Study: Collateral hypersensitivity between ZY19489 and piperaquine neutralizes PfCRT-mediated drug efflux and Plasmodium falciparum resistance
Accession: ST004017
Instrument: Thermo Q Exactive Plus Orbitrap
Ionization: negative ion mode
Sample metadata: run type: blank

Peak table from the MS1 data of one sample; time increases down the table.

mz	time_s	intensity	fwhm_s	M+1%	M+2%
168.982	867	5.8e4	5	-	-
217.089	867	5.4e4	10	-	-
171.067	868	5.5e5	7	8	-
200.130	868	1.2e5	16	-	-
246.135	868	7.2e4	75	-	-
211.098	869	1.2e5	7	-	-
219.144	869	9.9e4	87	-	-
161.082	870	3.3e5	8	7	-
179.035	871	2.5e5	5	11	-
281.123	872	6.9e4	7	-	-
261.096	872	1.2e5	15	-	-
260.100	872	5.2e4	21	-	-
259.098	873	1.3e5	8	-	-
174.933	873	6.1e4	12	-	-
380.890	873	5.3e4	42	-	-
196.977	874	1.3e5	5	-	-
188.098	874	7.8e4	8	-	-
189.094	874	3.1e5	8	11	-
251.112	874	1.6e5	8	-	-
258.102	874	1.0e5	7	-	-
250.116	874	8.7e4	7	-	-
394.886	875	6.3e4	44	-	-
232.105	875	5.2e4	8	-	-
169.049	875	7.4e4	72	-	-
229.109	875	6.2e4	7	-	-
197.082	876	5.2e4	9	-	-
242.961	876	5.2e4	7	-	-
415.355	877	3.1e5	10	21	-
199.062	877	1.2e5	8	-	-
199.098	877	8.0e4	16	-	-
286.240	880	5.5e5	10	18	-
215.093	881	1.0e5	8	-	-
215.177	881	8.7e4	15	-	-
158.083	883	1.2e5	17	-	-
217.004	883	3.3e5	83	-	-
272.115	883	1.7e5	6	12	-
157.051	883	1.2e5	7	-	-
165.020	883	6.8e4	6	-	-
182.989	884	2.0e5	25	-	-
228.125	884	1.2e5	9	12	-
211.098	885	2.2e5	9	12	-
191.093	885	2.1e5	31	-	-
219.088	885	1.1e5	69	-	-
163.040	885	4.0e5	6	9	-
355.261	885	2.5e5	10	18	-
205.072	885	8.7e4	7	-	-
119.051	885	5.3e4	6	-	-
193.015	889	6.6e4	6	-	-
175.021	889	6.5e4	7	-	-
198.078	890	4.5e5	6	9	-
202.988	890	5.5e4	56	-	-
219.028	891	3.7e5	37	13	-
233.104	891	2.7e5	41	-	-
313.130	891	2.4e5	7	17	-
217.035	891	2.3e5	37	-	-
373.151	891	9.8e4	7	-	-
239.034	891	7.9e4	38	-	-
181.015	891	5.9e4	5	-	-
268.133	892	5.2e4	13	-	-
237.042	893	5.7e4	34	-	-
333.112	894	4.6e5	6	16	32
203.035	894	1.1e5	37	-	-
481.085	894	1.8e5	7	18	-
344.136	894	1.4e5	6	-	-
163.062	894	1.4e5	7	-	-
385.188	894	1.3e5	6	21	-
123.626	894	8.9e4	6	-	-
443.230	894	5.5e4	5	-	-
217.072	895	5.2e5	7	9	-
323.132	895	1.1e5	6	21	-
238.038	895	1.0e5	37	-	-
270.135	896	6.9e4	7	-	-
208.135	896	3.7e5	10	14	-
193.015	897	7.5e4	7	-	-
219.031	897	6.1e4	37	-	-
216.039	898	6.0e4	37	-	-
263.035	899	2.3e5	37	-	-
147.047	899	5.4e4	48	-	-
290.162	899	5.2e4	15	-	-
151.023	899	8.2e4	55	-	-
221.027	899	5.5e4	28	-	-
262.039	900	3.5e5	36	-	-
261.042	900	2.2e5	36	-	-
260.046	900	7.5e4	37	-	-
218.032	900	4.4e5	39	5	27
244.156	900	1.3e5	17	-	-
306.046	900	8.6e4	34	-	-
165.039	900	7.0e4	27	-	-
305.050	900	5.5e4	34	-	-
150.024	901	9.5e4	32	-	-
174.025	901	6.0e4	37	-	-
169.087	902	1.9e5	13	-	-
194.031	902	1.7e5	28	-	-
151.020	902	1.3e5	41	-	-
131.014	902	7.7e4	39	-	-
202.039	902	7.6e4	37	-	-
178.019	902	6.6e4	28	-	-
209.010	903	3.4e5	5	9	-
344.136	903	2.1e5	6	15	-
385.188	903	2.0e5	6	20	-
